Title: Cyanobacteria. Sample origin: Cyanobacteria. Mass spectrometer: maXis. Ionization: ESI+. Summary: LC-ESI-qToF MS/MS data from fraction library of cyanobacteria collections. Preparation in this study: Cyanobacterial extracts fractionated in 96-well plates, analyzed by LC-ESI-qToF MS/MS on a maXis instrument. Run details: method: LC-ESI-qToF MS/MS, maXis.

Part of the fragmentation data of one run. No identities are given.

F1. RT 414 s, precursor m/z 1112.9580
494.0007:175 495.9950:353 497.9955:89 529.9752:297 530.9758:66 531.9733:281 532.9777:97 533.9687:140 535.9608:89 565.9510:544 566.9528:198 567.9498:999 568.9501:297 569.9459:740 570.9476:135 571.9466:261 572.9467:53 633.3549:47

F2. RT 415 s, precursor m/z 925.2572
375.2147:82 375.2477:351 376.2481:164 377.2267:395 377.2608:121 378.2591:999 379.2621:305 387.2549:87 496.0002:270 529.9732:93 531.9702:220 567.9476:297 568.9563:125 569.9492:259 570.9487:85 571.9382:164 922.0090:236 923.0151:132

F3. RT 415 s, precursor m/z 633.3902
296.1447:194 317.2239:179 319.2263:222 328.2242:184 331.2289:309 346.1154:163 367.2410:222 389.2322:194 420.2622:179 435.1718:192 435.2303:353 436.2345:207 544.3146:999 545.3190:381 565.9659:253 566.9489:204 567.9487:376 568.9545:176

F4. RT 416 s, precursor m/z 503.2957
101.0043:630 155.0591:657 164.0717:671 173.1345:643 271.1209:725 343.0866:603 355.0791:616 360.2322:725 392.2731:698 412.2878:630 426.4143:657 429.2302:603 452.0277:698 460.1977:904 463.3139:890 485.3406:917 501.3244:999 501.3780:712

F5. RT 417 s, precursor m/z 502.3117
109.0644:166 119.0809:174 137.0976:209 137.1302:174 157.0980:194 227.1980:170 252.1992:233 280.1617:166 315.1948:174 345.1726:194 391.2200:249 418.1685:186 420.2143:205 426.2805:225 441.2654:182 442.2688:999 443.2714:537 468.2899:284

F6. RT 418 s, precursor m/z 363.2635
105.0671:166 145.0998:154 148.0904:151 170.1072:166 193.0829:359 197.1324:144 233.1110:202 234.1427:999 235.1470:394 243.2091:147 295.1670:247 301.2191:154 309.6780:147 323.1416:170 324.2278:545 343.2153:147 343.6792:160 361.2292:263

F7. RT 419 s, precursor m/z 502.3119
109.0666:571 152.1460:428 185.0473:428 187.1080:459 193.1260:561 197.1215:449 201.1633:489 215.1753:469 296.1689:500 318.1807:489 379.2871:591 395.2514:459 419.2401:449 442.2684:999 443.2723:561 451.2456:449 483.3400:622 499.3023:642

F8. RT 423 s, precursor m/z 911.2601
137.0626:63 364.2584:71 366.2603:999 367.2195:49 367.2649:164 368.2611:55 493.9949:88 495.9988:112 497.9799:87 531.9755:67 533.9659:111 565.9507:110 567.9481:294 568.9457:90 569.9469:243 570.3370:55 571.3466:53 571.9435:145

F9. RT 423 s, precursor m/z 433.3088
125.0597:126 143.0786:95 185.0904:97 191.1003:106 226.9461:110 289.1883:104 319.1610:104 319.2179:188 326.1720:102 331.2203:106 333.2392:115 336.2344:104 366.2597:296 367.2663:135 368.2395:139 381.2817:102 430.2899:999 431.2882:707

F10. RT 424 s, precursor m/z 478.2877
57.9588:64 107.0862:64 147.1170:65 189.0896:62 235.1476:64 266.1622:65 284.1633:66 296.1925:69 368.7513:66 370.2243:62 405.0531:70 419.2840:119 437.3049:122 442.2915:999 443.2913:306 444.2938:97 475.3294:78 476.2521:93

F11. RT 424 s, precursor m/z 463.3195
110.0644:122 124.1177:129 127.0373:127 185.1401:127 213.1070:120 215.0932:117 238.1267:117 329.1623:129 337.1561:153 364.2440:316 366.2599:244 378.1942:120 384.2278:146 416.2025:122 425.2915:170 460.2565:999 461.2614:568 461.3234:134

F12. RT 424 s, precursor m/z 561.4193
91.0544:817 145.0494:999 155.0863:836 175.1121:799 177.0904:727 243.0570:763 278.2493:763 324.2373:745 325.1913:727 336.2343:745 368.2394:727 389.6990:854 430.2822:817 493.3303:763 516.8171:727 551.6843:745 559.2602:763 559.3524:799

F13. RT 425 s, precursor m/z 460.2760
105.0711:244 147.1122:254 159.1117:273 175.1093:485 192.1323:241 213.0833:277 230.1073:251 341.2088:198 364.2403:247 407.2513:307 408.2449:999 409.2492:244 426.2578:465 439.2788:471 440.2776:412 441.2728:244 457.2883:277 458.2878:870

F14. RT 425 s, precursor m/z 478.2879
192.1352:41 366.2478:43 418.2761:48 437.2984:40 442.2908:999 443.2918:373 475.2556:42

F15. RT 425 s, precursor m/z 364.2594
105.0730:716 143.0974:850 158.9594:999 161.1334:716 187.1266:686 189.1633:775 223.0467:686 254.9213:775 271.1270:671 271.1959:925 277.0782:656 299.2314:745 319.1889:686 323.1998:835 327.2220:969 329.2485:716 347.2586:731 352.6785:656

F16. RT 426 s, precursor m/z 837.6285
217.1138:45 298.1925:40 332.1886:72 332.7211:57 364.2492:43 390.1780:40 397.3068:40 412.2766:42 424.2544:41 430.2904:999 430.3601:40 431.2937:192 442.2907:56 478.2704:105 494.3194:71 505.2888:44 552.2622:60 623.2958:41

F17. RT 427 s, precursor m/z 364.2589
133.0997:299 135.0818:261 135.1163:238 149.1299:611 173.0937:238 197.1319:425 202.1631:243 204.1887:285 271.2065:397 275.2734:597 283.2042:229 286.3018:346 299.1997:383 305.2110:257 317.2521:238 360.2284:360 361.2349:999 362.2352:728

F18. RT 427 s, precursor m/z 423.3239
158.1021:105 195.1139:115 221.1304:187 223.1445:134 251.1222:999 252.1273:205 295.1992:107 361.2467:98 379.2585:137 387.2490:166 388.2564:137 405.2957:134 406.2946:115 408.3156:123 420.2773:236 421.2628:178 421.3054:220 421.3433:119

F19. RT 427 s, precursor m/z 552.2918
133.0454:87 166.0184:131 201.9910:216 203.9908:730 204.9932:137 205.9873:932 207.9845:347 393.9223:149 419.9181:171 420.9335:166 421.9195:999 422.9201:216 423.9185:300 425.9104:92 492.2555:179 493.2571:143 513.3458:100 550.3104:159

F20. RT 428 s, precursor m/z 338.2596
96.0458:100 105.0662:313 119.0787:88 164.0384:94 166.0251:109 172.1097:174 179.0718:90 200.1055:999 201.1080:354 207.1234:109 219.1757:131 242.1499:90 246.1804:129 256.1622:162 257.1413:92 270.1800:221 282.1807:115 336.2467:244

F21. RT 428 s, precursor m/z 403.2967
135.1177:737 169.0962:642 181.1017:654 213.1564:999 243.0132:583 243.2214:618 256.0700:642 256.1783:618 280.0783:690 303.2295:809 304.2345:749 307.1668:559 331.2142:773 333.2191:702 360.2240:773 386.2626:856 387.2947:773 401.2031:892

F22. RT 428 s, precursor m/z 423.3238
147.1207:194 157.0996:268 158.0349:161 251.1247:999 252.1256:142 267.1730:124 271.2682:135 343.2303:148 369.3669:129 376.1764:126 379.2646:140 387.2490:386 405.3044:216 420.2755:399 420.3120:155 421.2358:220 421.2817:172 421.3084:214

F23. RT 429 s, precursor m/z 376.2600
105.0691:745 149.0559:611 161.0972:775 165.1594:835 215.0957:611 253.1799:715 255.1790:596 261.1528:641 265.1588:745 276.1880:805 289.1464:641 290.1427:611 296.1616:671 301.1352:611 307.1585:596 331.1441:999 357.2049:656 364.6692:611

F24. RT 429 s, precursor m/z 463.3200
177.1303:453 191.1671:500 227.1859:426 307.1872:444 315.1973:426 321.2158:444 331.1513:472 346.2708:638 363.2832:435 381.2971:435 386.1355:426 401.1967:426 411.3383:472 438.1373:518 443.3018:435 446.3136:500 460.2553:962 461.2634:999

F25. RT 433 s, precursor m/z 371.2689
105.0692:359 109.1019:253 137.1350:166 161.1298:200 162.1388:166 173.1306:256 175.1490:306 198.1988:166 215.1819:163 243.2100:200 270.3123:240 273.2523:200 295.1696:176 352.2272:170 353.2371:419 358.2444:193 369.2403:253 369.3474:999

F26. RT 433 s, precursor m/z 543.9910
122.9719:92 168.0147:82 201.9939:842 202.9980:92 203.9904:371 204.9923:132 205.9873:93 267.1701:89 295.1567:100 357.1811:76 387.9288:172 389.9224:145 415.9315:454 417.9270:999 419.9229:338 483.3230:68 541.3482:81 542.3143:104

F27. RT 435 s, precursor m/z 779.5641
360.2274:122 367.2588:41 418.2118:62 439.2289:60 442.2923:999 443.2935:293 445.2947:42

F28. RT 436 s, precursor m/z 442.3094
109.0977:599 123.1194:704 137.1331:980 145.0999:656 157.1019:666 173.1302:599 315.2276:609 343.2255:656 346.2436:666 360.2261:742 361.2350:685 389.3166:999 407.3333:970 422.3088:675 425.3403:904 439.2323:561 439.2851:628 440.3239:647

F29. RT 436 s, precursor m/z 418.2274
108.0648:303 116.0711:605 147.1187:284 161.1327:278 175.1554:539 199.1413:303 200.1059:357 212.1349:345 255.2101:454 273.2153:769 319.2145:339 334.2362:860 343.2349:454 360.2314:333 368.1060:303 381.8729:284 382.2289:394 388.2799:999

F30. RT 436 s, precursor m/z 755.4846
295.0565:41 321.1615:42 360.2266:120 361.2348:49 366.2639:42 380.2643:46 382.2325:81 392.2678:44 415.3229:42 418.2098:999 419.2150:262 419.2695:52 420.2097:346 421.2116:116 422.2244:46 433.2810:41 442.2889:64

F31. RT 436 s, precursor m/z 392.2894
97.9020:447 133.0979:859 149.9931:403 161.1504:438 175.1096:421 176.0564:377 177.1302:491 189.1609:412 207.0234:386 237.0929:456 273.1601:570 327.2357:386 329.2451:570 340.9848:403 373.2293:552 377.3125:438 389.2605:789 390.2647:999

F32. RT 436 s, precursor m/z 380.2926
95.0828:261 137.0697:272 143.0858:272 144.0803:278 149.1338:266 229.1855:283 236.9121:261 248.8788:305 289.2527:327 316.2308:272 331.0865:272 341.2101:999 342.2130:566 345.2431:272 361.2227:355 361.2722:300 363.2487:272 378.2563:488

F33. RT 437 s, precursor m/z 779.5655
345.2395:161 380.2758:169 382.4293:105 384.2531:120 385.2316:120 387.2415:178 390.2618:114 392.2693:126 398.3199:101 418.2099:568 419.2103:274 420.2088:401 421.2086:255 433.2189:101 442.2919:999 443.2967:167 535.3009:124 604.2931:107

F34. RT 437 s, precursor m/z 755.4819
360.2300:108 382.2343:49 418.2100:999 419.2148:204 420.2104:259 421.2065:84

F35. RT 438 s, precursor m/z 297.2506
123.1154:579 125.1022:552 135.1125:526 139.1140:684 142.0331:697 145.1023:579 160.0432:592 169.1223:539 171.0718:539 233.0618:605 235.2669:592 253.1359:710 257.0779:552 275.2068:539 279.1967:539 279.2290:999 290.9106:644 295.1597:828

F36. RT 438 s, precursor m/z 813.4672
153.0582:62 235.1326:63 360.2269:76 372.3034:67 385.2060:91 418.2109:999 419.2152:185 420.2100:329 420.2722:66 423.2987:77 430.2972:106 442.2874:68 462.3354:63 478.2707:75 479.2699:85 489.2722:77 495.3179:75 498.3613:82

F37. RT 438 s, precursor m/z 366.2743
95.0847:409 107.0843:318 123.0823:237 137.0651:323 161.1328:257 163.1486:247 191.1619:252 197.1320:283 201.1632:262 203.1782:283 241.1928:262 247.2457:242 277.2148:247 280.1553:242 285.1681:242 305.2124:283 364.2437:999 364.2844:404

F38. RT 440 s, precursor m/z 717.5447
199.1523:83 345.2327:98 347.2529:454 348.2523:92 349.1748:264 350.1844:85 360.2282:182 369.2397:82 376.2340:108 380.2742:143 381.2755:99 390.2865:111 392.2741:999 393.2775:155 394.2784:93 402.1777:95 714.4429:112 715.4100:112

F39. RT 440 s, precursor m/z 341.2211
105.0699:140 135.1190:98 158.0998:85 172.1114:85 185.1037:85 191.0431:89 200.1046:215 201.1097:297 202.1181:111 208.1098:100 212.8860:106 213.0458:94 236.1281:93 310.2371:181 324.2656:85 331.8577:98 338.2435:306 339.2503:999

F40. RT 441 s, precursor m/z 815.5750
341.2055:980 342.2089:163 343.2160:75 344.2397:68 345.2370:66 359.2161:341 360.2252:68 392.2755:66 437.2632:999 438.2669:273 439.2755:74 443.2632:105 451.2937:62 497.3219:999 498.3236:412 499.3330:101 515.3322:179 516.3344:77

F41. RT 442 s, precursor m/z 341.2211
105.0670:350 106.0746:327 134.0818:212 135.9927:221 147.0868:221 200.1050:433 209.1563:230 214.1198:258 215.1207:290 216.1394:221 239.1104:221 283.2649:230 310.2402:318 316.1631:253 334.1678:262 338.2413:635 339.1378:608 339.2525:999

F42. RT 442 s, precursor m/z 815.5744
341.2040:757 343.2207:206 345.2362:267 353.2601:142 359.2190:283 360.2273:374 437.2645:866 438.2722:346 443.2629:124 472.2556:306 473.2511:147 495.3032:128 495.3457:136 497.3233:999 498.3257:317 499.3175:161 515.3331:294 658.4274:130

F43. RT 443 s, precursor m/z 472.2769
91.0544:279 99.0831:279 135.1200:331 159.1185:279 163.1473:289 201.0979:358 235.0925:421 274.1902:494 285.1866:358 287.1540:289 315.1595:999 315.2365:305 363.1935:389 392.2726:773 393.2772:521 421.3039:347 466.7288:289 470.2856:657

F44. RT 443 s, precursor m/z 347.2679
119.0851:65 137.1254:40 153.1268:61 201.1290:40 215.1865:42 217.1571:44 267.1951:52 311.2418:62 329.2491:55 333.2916:45 345.2371:999 345.3202:49

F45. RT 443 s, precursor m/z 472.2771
119.0872:666 161.1273:552 174.1334:479 182.1020:573 187.1076:468 226.1189:521 315.1728:552 321.1691:698 331.2271:489 392.2736:999 393.3375:552 407.2468:573 411.3025:541 436.2842:635 438.7162:479 439.2750:739 469.3230:832 470.2908:708

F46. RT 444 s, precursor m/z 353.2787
86.9666:715 107.0825:567 121.1027:580 145.0996:543 147.1157:605 151.0770:555 189.0182:555 229.0856:580 233.1007:543 233.1797:530 253.1954:654 256.1462:605 273.0773:617 276.1182:543 291.1747:567 296.2812:530 334.2416:802 351.2462:999

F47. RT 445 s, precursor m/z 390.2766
112.9901:464 121.0677:474 144.0897:494 145.0973:464 159.0820:536 187.1431:453 209.1218:505 224.0944:597 304.2621:453 311.1014:484 328.2671:433 371.2320:474 373.2831:505 375.2953:618 383.1647:525 387.2481:814 388.2481:999 388.3263:618

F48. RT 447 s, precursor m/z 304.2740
110.0594:364 111.0582:118 119.1003:69 124.0782:69 135.0820:76 163.1523:60 166.1211:999 167.1240:201 180.1371:510 181.1388:131 187.1484:62 204.1207:69 215.1747:64 221.1513:96 225.1861:74 226.1578:61 281.1449:65 290.1736:60

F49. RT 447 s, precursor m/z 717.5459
134.0809:113 149.1019:73 201.1514:66 349.3150:68 356.2773:86 358.2911:232 359.2992:82 360.2274:892 361.2368:215 362.2294:74 363.1820:73 365.2077:68 378.2564:217 380.2746:999 381.2818:308 382.2831:69 392.2680:98 418.2079:84

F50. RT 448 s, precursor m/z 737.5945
378.2599:218 379.2633:66 380.2756:999 381.2787:227

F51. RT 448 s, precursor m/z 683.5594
365.2016:60 378.2595:376 379.2619:146 380.2746:999 381.2770:225 382.2872:46

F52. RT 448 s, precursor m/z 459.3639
95.0844:133 145.1002:169 147.1146:128 149.1363:193 159.1102:175 175.1126:143 209.1310:123 236.1525:149 256.2035:120 287.2005:286 288.1983:169 327.2282:125 343.2587:146 363.2719:164 378.2617:167 380.2755:999 381.2761:403 425.3391:172

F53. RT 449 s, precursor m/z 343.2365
127.0327:215 139.1418:190 143.0831:177 156.0891:185 160.1158:215 175.1514:388 189.0839:228 189.7852:215 212.1577:371 213.0342:206 263.2314:282 294.7382:219 311.1610:240 323.2437:198 324.7030:219 326.2353:291 341.2067:999 341.2657:249

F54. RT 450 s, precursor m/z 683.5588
365.2057:109 378.2600:153 379.2600:45 380.2745:999 381.2776:245 382.2886:59 387.2507:46

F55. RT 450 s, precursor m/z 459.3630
152.0941:120 159.1140:106 171.1157:160 173.1311:108 183.1134:105 269.1896:140 285.1826:126 285.2125:133 343.2567:103 348.6792:111 375.1615:98 378.2557:208 380.2728:999 381.2753:188 393.2034:95 419.2187:121 425.3332:138 457.2864:176

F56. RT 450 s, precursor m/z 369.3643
121.0986:89 130.0838:91 147.1137:257 148.0951:132 161.1317:123 177.1644:89 203.1782:140 217.1928:99 229.1952:91 243.2057:110 322.2382:94 326.2426:999 327.2461:251 338.6507:92 359.6841:97 366.2594:99 367.2238:108 367.2777:152

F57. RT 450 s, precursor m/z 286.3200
91.0755:175 111.1150:167 146.1035:142 159.0799:162 185.0036:158 203.0331:150 223.2132:170 236.1373:175 244.1253:215 252.1514:227 256.2323:179 268.2929:183 284.2992:179 284.3264:999

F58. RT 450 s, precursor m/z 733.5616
378.2584:324 379.2631:85 380.2756:999 381.2783:126

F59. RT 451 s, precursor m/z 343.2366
117.9606:139 134.0828:136 199.1917:136 203.1353:133 217.1912:125 229.1160:122 245.1528:128 251.1034:122 276.1251:161 287.3599:139 295.2465:155 301.1378:161 304.2518:169 309.1722:133 328.1771:147 341.1425:136 341.2056:999 341.2672:225

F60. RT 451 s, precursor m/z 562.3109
149.0586:447 183.0731:438 200.1113:438 223.0409:447 235.1536:476 301.0351:457 332.1833:999 333.1809:447 337.2568:447 369.2466:428 448.2142:438 466.2803:780 499.2451:457 502.2657:523 518.2776:504 546.1163:428 560.3125:457 560.3761:485

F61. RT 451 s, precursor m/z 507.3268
171.0820:608 232.1416:489 243.1779:489 277.2143:554 301.2112:554 303.1800:510 342.7509:478 343.2301:543 381.9652:804 383.2506:478 464.3159:521 469.2851:662 469.3525:673 479.3068:576 487.4460:532 489.3000:999 504.3112:521 505.3076:956

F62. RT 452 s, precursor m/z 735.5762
378.2604:999 379.2625:246 380.2749:661 381.2782:144

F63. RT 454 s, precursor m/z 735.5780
378.2603:999 379.2631:261 380.2753:773 381.2782:181

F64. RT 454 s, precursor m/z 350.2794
64.9252:114 111.0773:125 119.0787:97 156.9883:102 160.1210:132 184.9875:97 200.9908:111 230.1234:104 255.2077:102 261.2173:109 275.1834:100 301.1354:121 306.1345:116 314.2163:121 323.1988:104 334.2191:107 348.1595:97 348.2485:999

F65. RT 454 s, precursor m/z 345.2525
97.1021:811 121.0993:549 129.1322:649 188.0647:512 201.1602:500 203.1156:537 231.2086:500 233.1193:500 242.1548:537 245.1747:537 255.2332:649 269.8932:749 282.0337:587 309.1840:549 309.2105:500 326.2222:549 329.2458:886 343.2141:999

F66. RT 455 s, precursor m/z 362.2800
319.2249:77 360.2292:999

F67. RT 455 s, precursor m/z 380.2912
341.2048:71 378.2597:999

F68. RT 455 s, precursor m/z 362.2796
109.1012:57 134.0759:55 135.0781:104 135.1168:53 159.1176:51 176.9923:51 179.9411:62 195.1087:54 209.1334:52 231.2126:60 241.8389:55 279.1364:58 314.2518:69 315.1711:61 331.1476:59 340.7456:52 360.2286:999 360.2886:91

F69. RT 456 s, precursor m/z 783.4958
378.2524:244 380.2726:335 389.2315:328 425.3188:445 428.3191:297 429.2823:318 444.2787:229 455.1855:233 462.2790:237 465.2537:240 659.4194:229 661.4395:233 677.4425:254 679.4539:667 680.4528:275 704.4594:279 721.4609:999 722.4686:279

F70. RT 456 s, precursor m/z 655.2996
350.2623:153 360.2257:154 380.2776:118 491.2147:229 492.2206:154 536.2309:103 549.2104:229 550.2210:105 563.2192:128 567.2460:111 577.2439:999 578.2499:390 605.2369:186 606.2419:174 637.2654:440 638.2695:254 653.2984:198 653.3655:131

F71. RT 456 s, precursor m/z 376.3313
116.0693:297 135.0798:195 148.1097:207 152.9964:199 194.1091:184 224.1093:237 272.0654:233 283.1143:184 333.2444:177 339.2336:203 342.9241:188 344.1944:999 345.2032:282 346.1934:646 354.2505:192 356.2688:184 373.2730:229 374.2799:248

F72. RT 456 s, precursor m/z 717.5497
226.9475:210 344.1802:116 345.2353:128 350.2620:122 357.2375:114 360.2277:787 360.2987:114 361.2346:263 362.2628:741 363.2693:110 364.3044:120 376.3190:142 378.2569:690 379.2642:277 380.2730:999 381.2809:187 396.2605:110 415.2835:130

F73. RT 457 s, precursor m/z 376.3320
116.0677:142 183.1189:68 252.2623:80 289.1814:82 308.2470:83 309.1703:80 311.2528:164 337.7359:73 344.1956:999 345.1982:345 346.1946:427 357.2790:108 366.2613:65 373.2256:105 374.1965:110 374.2310:310 374.2689:119 374.3110:91

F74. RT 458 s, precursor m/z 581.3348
308.2435:233 421.2324:781 422.2379:486 423.2482:221 436.2595:379 465.2353:251 476.2623:185 479.2355:262 480.2472:224 493.2577:534 494.2674:999 495.2683:274 507.2625:218 508.2828:182 535.3096:233 553.2777:838 554.2827:680 566.2791:203
